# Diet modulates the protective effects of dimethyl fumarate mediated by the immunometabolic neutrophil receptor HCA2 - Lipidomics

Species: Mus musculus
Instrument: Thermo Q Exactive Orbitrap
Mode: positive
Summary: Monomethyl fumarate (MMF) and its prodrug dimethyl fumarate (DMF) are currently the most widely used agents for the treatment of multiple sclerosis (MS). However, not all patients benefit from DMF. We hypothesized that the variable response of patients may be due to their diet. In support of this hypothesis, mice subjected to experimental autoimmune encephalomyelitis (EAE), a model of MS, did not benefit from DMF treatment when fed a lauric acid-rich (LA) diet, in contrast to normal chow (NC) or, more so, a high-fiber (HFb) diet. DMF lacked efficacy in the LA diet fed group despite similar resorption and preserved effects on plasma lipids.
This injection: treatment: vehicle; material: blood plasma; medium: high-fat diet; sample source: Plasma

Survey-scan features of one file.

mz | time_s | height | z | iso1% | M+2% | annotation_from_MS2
781.384 | 77 | 3.5e7 | 2 | 73 | - |
905.475 | 77 | 3.4e7 | 2 | 93 | - |
803.396 | 77 | 3.3e7 | 2 | 74 | - |
825.410 | 77 | 3.2e7 | 2 | 97 | - |
847.423 | 77 | 3.0e7 | 2 | 78 | - |
759.371 | 77 | 2.9e7 | 2 | 68 | - |
737.359 | 77 | 2.8e7 | 2 | 72 | - |
869.435 | 77 | 2.8e7 | 2 | 70 | - |
897.488 | 77 | 2.7e7 | 2 | 101 | - |
927.488 | 77 | 2.5e7 | 2 | 103 | - |
891.448 | 77 | 2.4e7 | 2 | 83 | - |
641.319 | 77 | 2.1e7 | 2 | 75 | - |
715.345 | 77 | 2.1e7 | 2 | 65 | - |
919.501 | 77 | 1.9e7 | 2 | 99 | - |
949.500 | 77 | 1.6e7 | 2 | 115 | - |
1331.727 | 77 | 1.6e7 | 1 | 69 | - |
913.461 | 77 | 1.6e7 | 2 | 79 | - |
935.472 | 77 | 1.5e7 | 2 | 73 | - |
1463.802 | 77 | 1.3e7 | 1 | 55 | - |
971.514 | 77 | 1.3e7 | 2 | 76 | - |
963.526 | 77 | 1.2e7 | 2 | 79 | - |
1419.779 | 77 | 1.2e7 | 1 | 84 | - |
1391.726 | 77 | 1.1e7 | 1 | 67 | - |
1375.752 | 77 | 1.1e7 | 1 | 65 | - |
765.410 | 78 | 9.4e7 | 2 | 72 | - |
721.385 | 78 | 8.1e7 | 2 | 81 | - |
707.358 | 78 | 7.3e7 | 2 | 69 | - |
677.359 | 78 | 6.3e7 | 2 | 64 | - |
853.462 | 78 | 4.6e7 | 2 | 102 | - |
663.333 | 78 | 4.6e7 | 2 | 56 | - |
655.346 | 78 | 4.0e7 | 2 | 56 | - |
633.333 | 78 | 2.8e7 | 2 | 65 | - |
611.320 | 78 | 2.0e7 | 2 | 52 | - |
693.332 | 78 | 1.7e7 | 2 | 72 | - |
1243.676 | 78 | 1.6e7 | 1 | 53 | - |
1287.702 | 78 | 1.4e7 | 1 | 68 | - |
941.514 | 78 | 1.4e7 | 2 | 65 | - |
1199.650 | 78 | 1.4e7 | 1 | 51 | - |
1303.676 | 78 | 1.4e7 | 1 | 51 | - |
1347.703 | 78 | 1.4e7 | 1 | 64 | - |
1435.752 | 78 | 1.2e7 | 1 | 79 | - |
1215.625 | 78 | 1.2e7 | 1 | 45 | - |
671.320 | 78 | 1.2e7 | - | - | - |
589.307 | 78 | 1.1e7 | 2 | 88 | - |
427.264 | 91 | 1.5e7 | 1 | 21 | 3 |
279.114 | 99 | 4.0e7 | 1 | 14 | 5 |
518.321 | 138 | 4.3e7 | 1 | 29 | 5 | LPC 18:3, C26H48NO7P [M+H]+
468.306 | 138 | 3.5e7 | 1 | 25 | 4 |
566.319 | 144 | 2.1e7 | 1 | 37 | - |
494.322 | 146 | 1.2e8 | 1 | 28 | 5 |
568.337 | 146 | 1.0e8 | 1 | 36 | 7 | LPC 22:6, C30H50NO7P [M+H]+
1085.649 | 149 | 3.0e7 | 1 | 70 | - |
1037.651 | 149 | 2.1e7 | 1 | 55 | - |
1013.653 | 149 | 2.0e7 | 1 | 54 | - |
1109.649 | 149 | 1.8e7 | - | - | - |
1111.664 | 149 | 1.6e7 | 1 | 44 | - |
544.337 | 153 | 1.1e9 | 1 | 31 | 6 |
1087.667 | 153 | 1.1e8 | 1 | 65 | 23 |
526.327 | 153 | 2.1e7 | 1 | 31 | - |
1063.668 | 156 | 2.4e8 | 1 | 61 | 22 |
502.327 | 158 | 6.8e7 | 1 | 29 | 5 |
520.337 | 161 | 2.5e9 | 1 | 28 | 5 |
1039.668 | 161 | 5.5e8 | 1 | 56 | 19 |
482.322 | 161 | 1.1e7 | 1 | 24 | - |
1580.979 | 162 | 1.6e7 | 1 | 111 | 78 |
1061.648 | 165 | 6.6e7 | 1 | 60 | - |
478.290 | 165 | 1.4e7 | 1 | 30 | - |
455.270 | 166 | 8.5e7 | 1 | 29 | 3 |
542.318 | 166 | 3.8e7 | 1 | 29 | - |
1037.648 | 170 | 2.1e7 | 1 | 59 | - |
1015.662 | 172 | 3.0e7 | 1 | 52 | - |
570.352 | 174 | 1.8e8 | 1 | 31 | 7 |
546.352 | 174 | 1.5e8 | 1 | 34 | 6 |
1065.681 | 174 | 3.9e7 | 1 | 57 | - |
1087.663 | 174 | 1.8e7 | 1 | 58 | - |
1042.684 | 174 | 1.6e7 | - | - | - |
592.333 | 174 | 1.2e7 | 1 | 35 | - |
518.319 | 178 | 4.0e7 | 1 | 24 | - | C24H50NNaO7P+
496.337 | 186 | 2.5e9 | 1 | 27 | 5 | C24H51NO7P+
991.667 | 186 | 6.9e8 | 1 | 54 | 18 | C48H101N2O14P2+
478.326 | 186 | 7.5e7 | 1 | 24 | 4 |
1013.648 | 186 | 7.0e7 | 1 | 52 | - | C48H100N2NaO14P2+
1508.978 | 186 | 2.7e7 | 1 | 109 | 41 |
1486.997 | 186 | 1.4e7 | 1 | 100 | - |
1017.682 | 193 | 2.0e8 | 1 | 55 | 18 |
1024.726 | 193 | 3.9e7 | 1 | 53 | 21 |
572.368 | 193 | 2.0e7 | 1 | 31 | - |
522.352 | 195 | 1.3e9 | 1 | 28 | 5 |
529.396 | 195 | 2.0e8 | 1 | 29 | 6 |
1043.698 | 195 | 1.9e8 | 1 | 57 | 18 |
1050.741 | 195 | 5.6e7 | 1 | 51 | 19 |
1039.664 | 195 | 4.0e7 | 1 | 52 | - |
504.342 | 195 | 2.9e7 | 1 | 29 | 6 |
528.389 | 195 | 1.1e7 | - | - | - |
1065.679 | 199 | 5.8e7 | 1 | 63 | 18 | C52H104N2NaO14P2+
1072.723 | 199 | 1.3e7 | 1 | 52 | 23 |
544.334 | 202 | 5.0e7 | 1 | 28 | 5 | LPC 18:1, C26H52NO7P [M+Na]+
485.261 | 202 | 1.3e7 | 1 | 21 | - |
540.362 | 204 | 1.4e7 | 1 | 26 | - |
548.368 | 207 | 3.3e7 | 1 | 32 | 6 |
645.090 | 207 | 1.1e7 | 3 | 100 | - |
914.592 | 210 | 1.5e7 | 2 | 90 | - |
630.414 | 210 | 1.2e7 | 3 | 93 | - |
870.566 | 213 | 2.0e7 | 2 | 96 | - |
892.579 | 213 | 1.8e7 | 2 | 98 | - |
482.358 | 215 | 2.3e7 | 1 | 29 | 4 |
848.553 | 215 | 2.1e7 | 2 | 91 | - |
826.540 | 215 | 1.8e7 | 2 | 88 | - |
510.353 | 218 | 5.4e7 | 1 | 28 | 5 |
804.527 | 218 | 1.5e7 | 2 | 82 | - |
616.174 | 221 | 1.3e8 | 1 | 40 | 9 |
676.231 | 221 | 1.5e7 | 1 | 44 | 12 |
508.374 | 224 | 1.5e7 | 1 | 27 | 4 |
1139.536 | 230 | 3.1e7 | 1 | 73 | 29 |
1161.518 | 230 | 1.2e7 | 1 | 73 | 28 |
1069.712 | 238 | 1.6e8 | 1 | 61 | 19 | C52H108N2NaO14P2+
1593.073 | 238 | 5.9e7 | 1 | 102 | 43 |
1331.393 | 238 | 2.3e7 | 2 | 146 | - |
524.410 | 238 | 2.1e7 | - | - | - |
1070.214 | 238 | 1.7e7 | 1 | 31 | - |
524.369 | 241 | 3.0e9 | 1 | 29 | 5 | C26H55NO7P+
1047.731 | 241 | 7.1e8 | 1 | 59 | 20 | C52H109N2O14P2+
506.358 | 241 | 7.7e7 | 1 | 27 | 5 | C26H53NO6P+
1593.576 | 241 | 2.5e7 | 2 | 241 | - |
1571.091 | 241 | 1.3e7 | 1 | 98 | - |
550.384 | 243 | 4.7e7 | 1 | 32 | 5 | C28H57NO7P+
1073.746 | 243 | 1.5e7 | 1 | 68 | 23 |
482.322 | 246 | 1.4e7 | 1 | 27 | - |
546.351 | 248 | 2.3e8 | 1 | 30 | 5 |
487.278 | 248 | 5.5e7 | 1 | 23 | 4 |
538.387 | 262 | 3.4e7 | 1 | 30 | 5 |
574.384 | 288 | 2.4e7 | 1 | 31 | 6 |
552.403 | 290 | 2.9e7 | 1 | 32 | 6 | LPC 20:0, C28H58NO7P [M+H]+
675.677 | 351 | 4.4e7 | 1 | 49 | 12 |
338.342 | 351 | 3.2e7 | 1 | 24 | 2 | FA 22:1 amide, C22H43NO [M+H]+
580.434 | 357 | 1.3e7 | 1 | 34 | 7 |
675.543 | 416 | 2.5e7 | 1 | 42 | 9 | C37H75N2O6P [M+H]+
854.568 | 425 | 3.8e7 | 1 | 56 | 17 | PC 42:10, C50H80NO8P [M+H]+
804.552 | 426 | 2.8e7 | 1 | 51 | - | PC 38:7, C46H78NO8P [M+H]+
701.558 | 429 | 7.8e7 | 1 | 44 | 11 | C39H78N2O6P+
723.540 | 429 | 2.7e7 | 1 | 43 | 11 | C39H77N2NaO6P+
754.537 | 436 | 5.8e7 | 1 | 46 | 13 |
830.567 | 445 | 3.3e8 | 1 | 52 | 16 |
852.549 | 445 | 5.2e7 | 1 | 53 | - |
608.463 | 445 | 2.0e7 | 1 | 37 | 9 | LPC 24:0, C32H66NO7P [M+H]+
780.552 | 447 | 2.4e8 | 1 | 49 | 13 | C42H80NNaO8P+
802.533 | 447 | 3.7e7 | 1 | 50 | - |
730.536 | 450 | 1.6e8 | 1 | 46 | 12 |
752.518 | 450 | 3.0e7 | 1 | 42 | - | C40H76NO8P [M+Na]+
778.533 | 457 | 6.3e7 | 1 | 47 | - | C42H78NO8P [M+Na]+
689.557 | 457 | 5.6e7 | 1 | 40 | 11 |
711.539 | 457 | 1.3e7 | 1 | 39 | - |
806.567 | 464 | 1.4e9 | 1 | 52 | 15 |
756.552 | 464 | 6.3e8 | 1 | 47 | 12 |
828.548 | 464 | 1.1e8 | 1 | 50 | - | C46H80NO8P [M+Na]+
1612.126 | 464 | 4.3e7 | 1 | 105 | 54 |
1562.111 | 464 | 3.5e7 | 1 | 109 | - |
1634.108 | 464 | 2.5e7 | 1 | 105 | 55 |
1584.093 | 464 | 2.1e7 | 1 | 111 | - |
719.568 | 470 | 1.1e7 | 1 | 40 | - | C39H79N2O7P [M+H]+
599.501 | 473 | 4.7e7 | 1 | 41 | 10 |
876.556 | 473 | 2.2e7 | 1 | 47 | - |
782.568 | 476 | 2.3e9 | 1 | 49 | 14 |
1564.127 | 476 | 1.3e8 | 1 | 99 | 51 |
804.549 | 476 | 1.2e8 | 1 | 48 | - | C44H80NNaO8P+
1586.108 | 476 | 4.6e7 | 1 | 105 | 99 |
1538.111 | 476 | 1.7e7 | 1 | 104 | 54 |
856.582 | 479 | 1.1e8 | 1 | 55 | 17 | C50H83NO8P+
768.553 | 479 | 3.3e7 | 1 | 49 | - |
625.517 | 479 | 2.8e7 | 1 | 48 | 11 | C41H69O4+
902.573 | 479 | 1.3e7 | 1 | 62 | 16 |
575.502 | 483 | 2.6e7 | 1 | 41 | 9 | C37H68O5 [M+H-H2O]+
794.568 | 490 | 2.6e7 | 1 | 47 | 15 | C45H80NO8P [M+H]+
601.518 | 493 | 2.0e7 | 1 | 45 | 10 | C39H70O5 [M+H-H2O]+
756.553 | 496 | 3.0e8 | 1 | 47 | 12 |
744.553 | 496 | 1.2e8 | 1 | 45 | 11 | C41H78NO8P [M+H]+
778.535 | 496 | 4.1e7 | 1 | 48 | - |
766.535 | 496 | 1.6e7 | 1 | 45 | - |
1194.817 | 499 | 3.5e7 | 1 | 84 | 34 |
806.568 | 505 | 1.8e9 | 1 | 51 | 19 | C46H81NO8P+
703.574 | 505 | 8.6e8 | 1 | 44 | 11 |
1612.127 | 505 | 8.2e7 | 1 | 104 | 65 |
828.549 | 505 | 7.2e7 | 1 | 52 | 23 |
1509.133 | 505 | 6.7e7 | 1 | 94 | 48 |
770.568 | 505 | 6.1e7 | 1 | 48 | 12 | C43H81NO8P+
1531.115 | 505 | 3.4e7 | 1 | 105 | 54 |
1634.109 | 505 | 2.4e7 | 1 | 119 | 78 |
1406.139 | 505 | 1.7e7 | 1 | 89 | 40 |
725.555 | 509 | 5.8e7 | 1 | 42 | 10 |
706.537 | 513 | 5.6e7 | 1 | 41 | 10 | PC 30:0, C38H76NO8P [M+H]+
1638.142 | 513 | 1.8e7 | 1 | 103 | 58 |
832.583 | 515 | 3.6e8 | 1 | 53 | 16 | C48H82NO8P [M+H]+
854.565 | 515 | 2.8e7 | 1 | 51 | - | C48H82NO8P [M+Na]+
858.598 | 515 | 1.9e7 | 1 | 58 | 17 | C50H84NO8P [M+H]+
738.646 | 519 | 2.7e8 | 1 | 45 | 11 |
760.628 | 519 | 4.7e7 | 1 | 46 | - |
737.640 | 519 | 1.2e7 | - | - | - |
792.589 | 522 | 6.8e7 | 1 | 52 | - | PC O-38:6, C46H82NO7P [M+H]+
754.534 | 522 | 3.2e7 | - | - | - |
732.553 | 526 | 2.9e8 | 1 | 44 | 11 |
1514.112 | 526 | 5.3e7 | 1 | 84 | - |
1586.108 | 526 | 4.3e7 | 1 | 121 | 79 |
729.589 | 526 | 2.5e7 | 1 | 38 | - | C41H82N2O6P+
782.568 | 528 | 6.5e9 | 1 | 49 | 14 |
1564.129 | 528 | 8.4e8 | 1 | 98 | 51 |
804.548 | 528 | 8.4e7 | 1 | 49 | - | C44H80NO8P [M+Na]+
786.577 | 528 | 2.7e7 | 1 | 17 | - |
1966.900 | 528 | 1.8e7 | 1 | 55 | 64 |
2345.687 | 528 | 1.7e7 | 1 | 175 | - |
2370.181 | 528 | 1.4e7 | - | - | - |
1576.121 | 528 | 1.4e7 | 1 | 40 | - |
2370.682 | 528 | 1.2e7 | - | - | - |
782.644 | 532 | 3.7e7 | 1 | 49 | - |
1524.120 | 532 | 2.4e7 | 1 | 88 | 43 |
808.582 | 536 | 2.4e9 | 1 | 52 | 14 |
1590.142 | 536 | 3.1e8 | 1 | 100 | 53 |
1616.158 | 536 | 7.6e7 | 1 | 99 | 56 |
570.545 | 536 | 4.1e7 | 1 | 36 | 10 |
830.564 | 536 | 2.7e7 | - | - | - |
2394.686 | 536 | 1.6e7 | - | - | - |
1612.125 | 536 | 1.4e7 | 1 | 105 | - |
2372.703 | 536 | 1.1e7 | 1 | 88 | - |
1540.127 | 542 | 2.0e8 | 1 | 92 | - |
1567.142 | 542 | 1.8e8 | - | - | - |
805.619 | 542 | 1.8e7 | 1 | 53 | - |
758.569 | 545 | 8.6e9 | 1 | 46 | 12 | C42H81NO8P+
1516.129 | 545 | 2.0e9 | 1 | 93 | 46 |
2274.690 | 545 | 6.5e7 | - | - | - |
2276.698 | 545 | 2.1e7 | - | - | - |
2297.174 | 545 | 1.5e7 | 1 | 72 | - |
1517.335 | 545 | 1.3e7 | - | - | - |
1908.910 | 545 | 1.2e7 | 1 | 30 | - |
1543.589 | 548 | 3.8e7 | 1 | 87 | - |
1538.109 | 548 | 2.5e7 | 1 | 103 | - |
1558.098 | 548 | 1.2e7 | 1 | 28 | - |
1542.144 | 552 | 8.0e8 | 1 | 95 | 46 |
780.550 | 552 | 6.5e7 | 1 | 53 | - | C42H80NO8P [M+Na]+
1556.094 | 552 | 1.6e7 | - | - | - |
1569.603 | 552 | 1.6e7 | 1 | 73 | - |
2322.189 | 552 | 1.1e7 | 2 | 239 | - |
2321.690 | 552 | 1.1e7 | - | - | - |
784.583 | 555 | 3.7e9 | 1 | 49 | 14 |
1568.158 | 555 | 2.9e8 | 1 | 91 | 47 |
1564.125 | 555 | 3.4e7 | 1 | 105 | - |
740.522 | 555 | 1.7e7 | 1 | 56 | - | C41H75NO8P+
1564.627 | 555 | 1.5e7 | 2 | 241 | - |
2335.196 | 555 | 1.2e7 | 1 | 136 | 63 |
2348.203 | 555 | 1.2e7 | 1 | 98 | 67 |
1590.140 | 559 | 2.4e7 | 1 | 104 | - |
1524.097 | 559 | 1.3e7 | 1 | 99 | - |
806.565 | 562 | 8.1e7 | 1 | 49 | - | C44H82NNaO8P+
766.537 | 562 | 2.6e7 | 1 | 48 | 14 | C43H77NO8P+
820.582 | 562 | 1.5e7 | 1 | 49 | - | C47H82NO8P [M+H]+
625.518 | 562 | 1.1e7 | 1 | 44 | - | C41H70O5 [M+H-H2O]+
720.554 | 568 | 1.2e7 | 1 | 44 | - | C39H79NO8P+
753.613 | 571 | 1.8e9 | 1 | 45 | 12 |
775.594 | 571 | 4.0e7 | 1 | 48 | - |
1511.173 | 571 | 3.4e7 | 1 | 90 | 45 |
830.565 | 571 | 3.3e7 | 1 | 55 | - |
716.521 | 571 | 1.6e7 | 1 | 36 | 9 | C39H75NO8P+
1560.180 | 571 | 1.4e7 | - | - | - |
1583.172 | 571 | 1.2e7 | - | - | - |
575.502 | 571 | 1.1e7 | 1 | 31 | - | C37H67O4+
808.584 | 575 | 2.4e9 | 1 | 52 | 21 |
1561.188 | 575 | 2.0e8 | 1 | 98 | 57 |
1616.159 | 575 | 1.4e8 | 1 | 101 | 74 |
1592.159 | 575 | 1.3e8 | 1 | 96 | 58 |
752.607 | 575 | 1.1e8 | - | - | - |
1537.188 | 575 | 9.3e7 | 1 | 87 | 44 |
1506.217 | 575 | 7.3e7 | 1 | 84 | 42 |
1695.138 | 575 | 4.2e7 | 1 | 102 | 66 |
1640.165 | 575 | 3.1e7 | 1 | 95 | - |
792.589 | 575 | 2.8e7 | 1 | 55 | - |
627.534 | 579 | 3.2e8 | 1 | 45 | 11 |
904.589 | 579 | 1.3e8 | 1 | 55 | 17 |
746.569 | 579 | 5.2e7 | 1 | 49 | 11 | C41H80NO8P [M+H]+
887.563 | 579 | 4.7e7 | 1 | 52 | 16 |
818.603 | 579 | 2.1e7 | 1 | 56 | - |
1775.121 | 579 | 2.1e7 | 1 | 60 | - |
1671.136 | 579 | 1.9e7 | 1 | 106 | 58 |
1791.144 | 579 | 1.9e7 | 1 | 109 | - |
1587.204 | 579 | 1.6e7 | 1 | 89 | 45 |
909.544 | 579 | 1.2e7 | 1 | 57 | 16 |
834.599 | 583 | 5.1e8 | 1 | 54 | 16 | C48H84NO8P [M+H]+
766.574 | 583 | 2.1e8 | 1 | 50 | - | C44H81NO7P+
742.538 | 583 | 2.0e7 | 1 | 47 | 12 | C41H77NO8P+
1574.149 | 583 | 1.6e7 | 1 | 98 | 81 |
748.527 | 583 | 1.3e7 | 1 | 42 | 11 |
1551.152 | 583 | 1.2e7 | - | - | - |
856.582 | 589 | 2.0e7 | 1 | 56 | - |
796.585 | 592 | 2.4e8 | 1 | 51 | - | C45H83NO8P+
603.534 | 592 | 9.6e7 | 1 | 45 | 11 |
807.637 | 592 | 6.2e7 | 1 | 37 | 12 |
880.590 | 592 | 3.3e7 | 1 | 50 | 16 |
808.637 | 592 | 3.0e7 | 1 | 25 | - |
822.599 | 592 | 2.7e7 | 1 | 55 | 15 | C47H85NO8P+
818.566 | 592 | 1.9e7 | 1 | 49 | - | C45H82NO8P [M+Na]+
885.546 | 592 | 1.2e7 | 1 | 60 | - | C45H83O13P [M+Na]+
863.563 | 592 | 1.1e7 | 1 | 51 | - |
663.454 | 599 | 6.1e8 | 1 | 46 | 11 |
1342.928 | 599 | 2.3e8 | 1 | 92 | 45 |
607.391 | 599 | 1.0e8 | 1 | 43 | 9 |
680.480 | 599 | 9.5e7 | 1 | 47 | 12 |
685.435 | 599 | 7.6e7 | 1 | 48 | 11 |
551.328 | 599 | 3.3e7 | 1 | 36 | - |
766.538 | 599 | 2.0e7 | 1 | 45 | - |
495.266 | 599 | 1.9e7 | 1 | 31 | - |
711.566 | 599 | 1.2e7 | 1 | 40 | - |
708.511 | 599 | 1.2e7 | - | - | - |
723.510 | 599 | 1.1e7 | - | - | - |
860.616 | 602 | 2.1e7 | 1 | 59 | - |
742.575 | 605 | 1.1e8 | 1 | 47 | - | C42H80NO7P [M+H]+
790.572 | 605 | 3.8e7 | 1 | 52 | - |
772.585 | 609 | 4.5e8 | 1 | 48 | 13 | C43H82NO8P [M+H]+
768.591 | 609 | 3.8e8 | 1 | 49 | 13 | C44H83NO7P+
798.600 | 609 | 4.7e7 | 1 | 51 | 15 |
794.569 | 609 | 4.1e7 | 1 | 51 | - |
810.600 | 612 | 4.1e8 | 1 | 49 | 14 | C46H84NO8P [M+H]+
794.605 | 612 | 3.1e8 | 1 | 51 | 14 | PC O-38:5, C46H84NO7P [M+H]+
832.583 | 612 | 4.7e7 | 1 | 50 | - | C46H84NO8P [M+Na]+
816.587 | 612 | 4.0e7 | 1 | 48 | 15 |
724.528 | 612 | 2.8e7 | 1 | 46 | 12 | C41H75NO7P+
1582.179 | 612 | 1.1e7 | 1 | 93 | 56 |
834.601 | 622 | 1.0e9 | 1 | 53 | 20 |
856.581 | 622 | 8.2e7 | 1 | 51 | 21 |
1668.193 | 622 | 2.1e7 | 1 | 95 | 69 |
629.550 | 622 | 1.4e7 | 1 | 43 | - |
734.570 | 625 | 6.6e8 | 1 | 45 | 11 |
744.590 | 625 | 1.5e8 | 1 | 45 | 12 |
731.607 | 625 | 7.9e7 | 1 | 45 | 11 | C41H84N2O6P+
756.551 | 625 | 4.6e7 | 1 | 45 | - |
820.621 | 625 | 2.4e7 | 1 | 50 | - |
1568.161 | 625 | 2.3e7 | 1 | 96 | - |
1590.143 | 625 | 1.1e7 | 1 | 109 | 81 |
1594.177 | 629 | 2.7e7 | 1 | 92 | - |
771.608 | 629 | 2.4e7 | - | - | - |
792.588 | 629 | 1.8e7 | 1 | 47 | - |
1516.126 | 629 | 1.4e7 | 1 | 79 | 59 |
627.535 | 629 | 1.3e7 | 1 | 40 | - |
1494.146 | 633 | 4.4e7 | 1 | 89 | 45 |
760.585 | 635 | 4.3e9 | 1 | 47 | 12 | C42H82NO8P [M+H]+
1520.162 | 635 | 4.7e8 | 1 | 93 | 47 |
782.566 | 635 | 1.1e8 | 1 | 48 | - | C42H82NNaO8P+
1542.143 | 635 | 5.8e7 | 1 | 114 | 55 |
2302.723 | 635 | 3.9e7 | 1 | 62 | 32 |
822.599 | 635 | 2.1e7 | 1 | 52 | 18 |
1922.433 | 635 | 1.9e7 | 2 | 116 | - |
1542.645 | 635 | 1.7e7 | 1 | 66 | - |
2301.721 | 635 | 1.5e7 | - | - | - |
1162.356 | 635 | 1.1e7 | 2 | 128 | - |
786.600 | 643 | 8.6e8 | 1 | 49 | 13 | PC 36:2, C44H84NO8P [M+H]+
1546.176 | 643 | 8.3e7 | 1 | 95 | 47 |
1592.159 | 643 | 1.8e7 | 1 | 117 | - |
783.638 | 643 | 1.1e7 | 1 | 48 | - | C45H87N2O6P [M+H]+
1570.177 | 646 | 1.7e8 | 1 | 93 | 53 |
836.614 | 646 | 1.1e8 | 1 | 53 | 21 |
684.204 | 646 | 1.4e7 | 1 | 69 | - |
810.601 | 649 | 6.6e9 | 1 | 51 | 14 | C46H84NO8P [M+H]+
1620.194 | 649 | 7.8e8 | 1 | 106 | 58 |
2429.783 | 649 | 1.9e7 | 1 | 176 | - |
2430.281 | 649 | 1.2e7 | 2 | 290 | - |
2036.982 | 652 | 1.9e7 | 1 | 65 | 25 |
2036.480 | 652 | 1.5e7 | 1 | 110 | 53 |
810.703 | 652 | 1.3e7 | - | - | - |
2451.768 | 652 | 1.2e7 | 2 | 174 | - |
832.580 | 655 | 1.0e8 | 1 | 51 | - | C46H84NO8P [M+Na]+
1644.181 | 655 | 3.9e7 | 1 | 36 | - |
820.619 | 655 | 1.6e7 | 1 | 48 | - | PC O-40:6, C48H86NO7P [M+H]+
1631.182 | 655 | 1.1e7 | 2 | 154 | - |
1596.192 | 662 | 2.3e8 | 1 | 95 | 62 |
2393.774 | 662 | 1.8e7 | - | - | - |
809.653 | 662 | 1.3e7 | - | - | - |
1989.984 | 662 | 1.2e7 | - | - | - |
2405.778 | 662 | 1.2e7 | - | - | - |
2382.774 | 665 | 1.9e7 | - | - | - |
1546.179 | 665 | 1.4e7 | 1 | 107 | - |
786.601 | 668 | 8.4e9 | 1 | 49 | 13 | C44H85NO8P+
1572.194 | 668 | 1.3e9 | 1 | 99 | 50 |
2357.789 | 668 | 2.7e7 | 1 | 229 | - |
2358.287 | 668 | 2.4e7 | 2 | 253 | - |
786.525 | 670 | 4.6e7 | 1 | 56 | 15 |
786.541 | 670 | 3.1e7 | 1 | 58 | 22 |
786.504 | 670 | 1.6e7 | 1 | 61 | - |
1964.994 | 670 | 1.3e7 | 2 | 211 | - |
2751.586 | 670 | 1.2e7 | 1 | 107 | 43 |
2379.771 | 675 | 1.8e7 | 2 | 147 | - |
1554.147 | 678 | 3.6e7 | 1 | 101 | 46 |
1594.175 | 681 | 6.2e7 | 1 | 108 | - |
768.555 | 681 | 5.1e7 | 1 | 47 | 13 |
1594.676 | 681 | 2.0e7 | 1 | 65 | - |
627.534 | 681 | 1.8e7 | 1 | 46 | - |
808.581 | 683 | 1.3e8 | 1 | 52 | - |
1201.380 | 683 | 1.3e7 | 2 | 152 | - |
876.569 | 692 | 1.9e7 | 1 | 48 | 13 |
796.621 | 695 | 5.4e7 | 1 | 49 | 14 |
824.615 | 695 | 1.9e7 | 1 | 51 | 14 | C47H87NO8P+
718.575 | 695 | 1.1e7 | 1 | 53 | - | C40H80NO7P [M+H]+
744.554 | 698 | 7.3e7 | 1 | 45 | 11 |
822.637 | 698 | 3.9e7 | 1 | 54 | - | C48H88NO7P [M+H]+
603.534 | 698 | 3.4e7 | 1 | 45 | 9 | C39H72O5 [M+H-H2O]+
